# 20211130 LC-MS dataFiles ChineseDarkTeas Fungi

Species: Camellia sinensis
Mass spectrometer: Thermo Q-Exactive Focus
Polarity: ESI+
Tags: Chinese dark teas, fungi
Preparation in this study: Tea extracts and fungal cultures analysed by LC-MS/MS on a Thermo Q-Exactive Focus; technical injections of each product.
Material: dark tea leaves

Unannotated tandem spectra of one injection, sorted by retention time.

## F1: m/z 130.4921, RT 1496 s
68.952(9) / 68.993(3) / 71.930(3) / 72.937(4) / 77.999(27) / 87.004(100) / 90.948(4) / 96.009(5) / 107.951(3) / 108.958(2) / 113.964(29) / 125.961(3)

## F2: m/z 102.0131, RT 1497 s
56.965(100) / 70.013(18) / 74.097(4) / 79.018(36) / 88.023(13)

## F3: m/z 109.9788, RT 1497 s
68.994(3) / 72.937(6) / 77.999(29) / 87.004(100) / 90.948(5) / 96.009(6)

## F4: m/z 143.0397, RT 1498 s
56.965(34) / 60.958(2) / 60.987(6) / 61.008(4) / 70.013(34) / 78.997(13) / 79.018(100) / 88.023(38) / 97.008(15) / 102.013(5) / 120.024(49)

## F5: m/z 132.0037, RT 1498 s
71.929(3) / 72.930(4) / 72.937(20) / 78.998(3) / 80.993(4) / 88.004(33) / 89.002(14) / 90.948(31) / 97.008(23) / 99.003(56) / 104.009(6) / 108.951(6) / 108.959(10) / 113.964(11) / 115.964(13) / 116.973(3) / 117.960(3) / 122.019(100) / 125.961(8) / 126.962(6) / 126.999(8) / 132.004(3)
